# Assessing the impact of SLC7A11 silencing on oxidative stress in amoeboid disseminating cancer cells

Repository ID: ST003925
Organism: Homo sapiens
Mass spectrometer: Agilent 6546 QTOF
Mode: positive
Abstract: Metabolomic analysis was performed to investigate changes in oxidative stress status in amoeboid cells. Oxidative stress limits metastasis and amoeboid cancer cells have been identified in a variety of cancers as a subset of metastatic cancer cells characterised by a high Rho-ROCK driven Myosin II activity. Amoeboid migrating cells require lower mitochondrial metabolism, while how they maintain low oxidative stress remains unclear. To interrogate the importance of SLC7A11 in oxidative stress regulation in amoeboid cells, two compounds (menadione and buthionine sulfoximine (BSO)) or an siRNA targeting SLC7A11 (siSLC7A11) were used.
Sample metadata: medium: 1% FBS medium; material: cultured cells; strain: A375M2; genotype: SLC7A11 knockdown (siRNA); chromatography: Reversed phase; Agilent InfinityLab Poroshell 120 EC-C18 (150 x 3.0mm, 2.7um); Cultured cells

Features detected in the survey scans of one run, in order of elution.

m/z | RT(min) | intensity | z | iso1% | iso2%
582.800 | 3.69 | 4.8e3 | - | - | -
446.082 | 3.69 | 4.7e3 | - | - | -
224.905 | 3.71 | 1.1e4 | - | - | -
130.049 | 3.73 | 1.1e4 | - | - | -
158.153 | 3.73 | 6.0e3 | - | - | -
241.079 | 3.73 | 5.6e3 | - | - | -
110.071 | 3.73 | 5.3e3 | - | - | -
195.112 | 3.74 | 1.7e4 | - | - | -
138.065 | 3.74 | 6.2e3 | - | - | -
241.117 | 3.74 | 5.4e3 | - | - | -
363.091 | 3.78 | 1.4e4 | 1 | 20 | -
385.073 | 3.78 | 1.3e4 | - | - | -
169.096 | 3.78 | 1.2e4 | - | - | -
356.857 | 3.78 | 6.1e3 | - | - | -
136.930 | 3.79 | 1.9e4 | - | - | -
462.842 | 3.79 | 9.8e3 | - | - | -
166.062 | 3.79 | 5.0e3 | - | - | -
120.953 | 3.79 | 4.8e3 | - | - | -
202.924 | 3.81 | 2.0e4 | - | - | -
334.875 | 3.81 | 7.4e3 | - | - | -
545.980 | 3.81 | 4.7e3 | - | - | -
124.999 | 3.83 | 1.4e4 | - | - | -
440.860 | 3.83 | 1.3e4 | - | - | -
418.877 | 3.83 | 1.0e4 | - | - | -
102.942 | 3.83 | 5.9e3 | - | - | -
378.840 | 3.83 | 4.5e3 | - | - | -
220.944 | 3.84 | 5.6e3 | - | - | -
203.051 | 3.84 | 5.2e3 | - | - | -
312.894 | 3.86 | 6.5e3 | - | - | -
922.005 | 3.88 | 1.3e4 | 1 | 25 | -
316.839 | 3.91 | 4.9e3 | - | - | -
203.222 | 3.93 | 9.4e3 | - | - | -
331.995 | 3.93 | 4.5e3 | - | - | -
246.933 | 3.96 | 7.5e3 | - | - | -
434.844 | 3.98 | 1.5e4 | - | - | -
218.889 | 3.98 | 1.1e4 | - | - | -
258.881 | 4.03 | 1.2e4 | - | - | -
298.869 | 4.03 | 6.2e3 | - | - | -
236.909 | 4.03 | 6.2e3 | - | - | -
116.941 | 4.04 | 1.3e4 | - | - | -
456.826 | 4.04 | 1.2e4 | - | - | -
196.916 | 4.06 | 7.5e3 | - | - | -
433.928 | 4.06 | 7.0e3 | - | - | -
239.966 | 4.06 | 4.9e3 | - | - | -
102.925 | 4.08 | 1.3e4 | - | - | -
450.811 | 4.08 | 6.8e3 | - | - | -
198.940 | 4.09 | 1.7e4 | 1 | 20 | -
121.050 | 4.09 | 7.2e3 | - | - | -
428.828 | 4.11 | 1.4e4 | - | - | -
632.788 | 4.11 | 5.7e3 | - | - | -
411.946 | 4.13 | 1.0e4 | 1 | 39 | -
242.000 | 4.13 | 8.4e3 | - | - | -
352.909 | 4.14 | 1.7e4 | - | - | -
292.957 | 4.14 | 1.1e4 | - | - | -
368.875 | 4.14 | 1.1e4 | - | - | -
314.950 | 4.14 | 8.4e3 | - | - | -
182.963 | 4.14 | 7.7e3 | - | - | -
176.946 | 4.14 | 6.1e3 | - | - | -
373.986 | 4.14 | 5.9e3 | - | - | -
128.985 | 4.14 | 5.9e3 | - | - | -
138.973 | 4.14 | 4.5e3 | - | - | -
389.965 | 4.16 | 2.4e4 | 1 | 36 | -
330.012 | 4.16 | 2.3e4 | - | - | -
106.064 | 4.16 | 1.7e4 | - | - | -
170.012 | 4.16 | 1.4e4 | - | - | -
192.997 | 4.16 | 1.3e4 | - | - | -
396.895 | 4.16 | 1.3e4 | - | - | -
241.078 | 4.16 | 1.1e4 | - | - | -
283.211 | 4.16 | 1.1e4 | - | - | -
254.997 | 4.16 | 9.4e3 | - | - | -
145.049 | 4.16 | 9.3e3 | - | - | -
331.014 | 4.16 | 9.1e3 | - | - | -
139.023 | 4.16 | 9.0e3 | - | - | -
144.101 | 4.16 | 8.8e3 | - | - | -
167.018 | 4.16 | 8.8e3 | - | - | -
428.924 | 4.16 | 8.0e3 | - | - | -
214.001 | 4.16 | 7.1e3 | - | - | -
434.941 | 4.16 | 7.0e3 | - | - | -
269.109 | 4.16 | 6.5e3 | - | - | -
385.072 | 4.16 | 6.2e3 | - | - | -
214.010 | 4.16 | 5.9e3 | - | - | -
258.978 | 4.16 | 5.5e3 | - | - | -
363.091 | 4.18 | 2.1e4 | - | - | -
134.044 | 4.18 | 2.1e4 | - | - | -
186.021 | 4.18 | 1.8e4 | - | - | -
406.027 | 4.18 | 1.8e4 | - | - | -
138.066 | 4.18 | 1.7e4 | - | - | -
158.153 | 4.18 | 1.6e4 | - | - | -
118.085 | 4.18 | 1.4e4 | - | - | -
341.109 | 4.18 | 1.3e4 | - | - | -
272.159 | 4.18 | 1.2e4 | - | - | -
105.000 | 4.18 | 1.2e4 | - | - | -
100.011 | 4.18 | 9.7e3 | - | - | -
313.063 | 4.18 | 9.5e3 | - | - | -
204.032 | 4.18 | 9.0e3 | - | - | -
389.048 | 4.18 | 8.1e3 | - | - | -
116.070 | 4.18 | 8.1e3 | - | - | -
209.127 | 4.18 | 8.0e3 | - | - | -
250.037 | 4.18 | 7.7e3 | - | - | -
110.071 | 4.18 | 7.7e3 | - | - | -
